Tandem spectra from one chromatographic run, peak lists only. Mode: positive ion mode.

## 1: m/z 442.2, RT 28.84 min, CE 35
strong (>30%): 176.8 178.9 249.0 352.4 353.2 371.0 412.1 425.4 426.4
medium (5-30%): 178.0 233.0 247.3 250.4 251.0 255.2 278.1 318.9 335.0 337.0 351.0 355.8 369.3 370.2 399.2 411.1 416.1 424.4 427.1

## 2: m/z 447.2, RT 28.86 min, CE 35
strong (>30%): 389.2
medium (5-30%): 212.9 315.3 316.1 359.2
weak (<5%): 127.0 287.2 345.4

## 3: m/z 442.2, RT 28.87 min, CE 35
strong (>30%): 411.1 425.3
medium (5-30%): 177.0 177.8 219.2 247.0 249.1 249.9 265.3 269.1 295.3 318.0 320.3 351.0 352.0 353.4 355.2 366.5 367.5 369.2 370.0 383.5 397.5 399.3 401.9 405.4 423.4 426.4

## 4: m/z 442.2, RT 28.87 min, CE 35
strong (>30%): 176.9 353.0 371.1 426.4
medium (5-30%): 177.9 178.9 191.2 203.2 233.2 248.5 249.1 250.0 251.0 278.1 309.2 335.0 351.0 352.1 356.2 369.8 398.2 399.2 411.1 412.2 416.1 423.5 424.6 425.4

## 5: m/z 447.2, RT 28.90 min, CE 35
strong (>30%): 389.2
medium (5-30%): 213.0 315.3 316.0 359.2
weak (<5%): 287.2 345.3

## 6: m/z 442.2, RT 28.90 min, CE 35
strong (>30%): 177.0 353.1 370.9 425.4 426.4
medium (5-30%): 176.2 178.1 179.0 203.1 230.9 247.2 248.9 250.2 251.1 265.0 337.3 351.0 352.4 356.1 369.5 379.3 381.3 393.4 399.3 400.3 412.1 423.7 434.8

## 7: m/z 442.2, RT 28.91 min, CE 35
strong (>30%): 177.1 249.0 352.2 370.0 411.2 423.4 425.3
medium (5-30%): 176.3 178.0 191.2 232.1 250.0 255.2 265.2 276.2 295.1 333.9 339.4 351.2 355.0 361.2 368.9 383.3 399.3 407.3 424.5 426.2 433.0

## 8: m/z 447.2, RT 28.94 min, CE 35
strong (>30%): 316.0 389.3
medium (5-30%): 213.0 287.2 315.1 345.2 359.2
weak (<5%): 212.3 214.1 403.3

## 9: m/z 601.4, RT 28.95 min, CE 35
strong (>30%): 560.8 580.9 583.2
medium (5-30%): 339.5 347.1 349.0 358.7 418.3 459.5 460.2 471.4 508.8 511.4 514.3 515.4 543.2 544.8 545.7 547.5 553.5 555.4 557.3 563.2 565.4 572.4 582.0 584.0 591.7

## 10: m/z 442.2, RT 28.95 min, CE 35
strong (>30%): 352.0 423.0 425.2
medium (5-30%): 176.9 177.9 191.3 203.4 211.1 231.2 237.3 249.5 265.2 275.8 281.4 293.3 295.3 333.1 339.2 351.2 355.0 361.7 369.0 370.0 397.4 407.2 411.3 424.4 426.1

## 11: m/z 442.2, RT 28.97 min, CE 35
strong (>30%): 176.9 248.9 351.1 369.0 423.3 424.4
medium (5-30%): 157.2 201.1 231.0 247.1 275.4 276.1 311.3 317.1 350.4 354.1 360.2 361.3 368.2 395.4 396.4 397.2 405.1 406.4 421.3 422.4 425.2 432.3

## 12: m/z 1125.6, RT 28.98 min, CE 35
strong (>30%): 945.0 1063.5 1065.4 1107.4
medium (5-30%): 448.8 480.1 481.4 505.6 597.0 612.5 619.1 641.1 656.7 682.9 703.9 715.5 736.6 743.3 769.8 786.7 819.6 846.6 847.7 895.2 913.1 924.3 933.3 1007.4

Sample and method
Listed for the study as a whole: Medicago truncatula, blank sample
MS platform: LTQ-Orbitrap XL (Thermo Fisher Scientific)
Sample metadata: tissue: shoot; cultivar: Jemalong A17; treatment: 18O-labeled; organism: Medicago truncatula
Title: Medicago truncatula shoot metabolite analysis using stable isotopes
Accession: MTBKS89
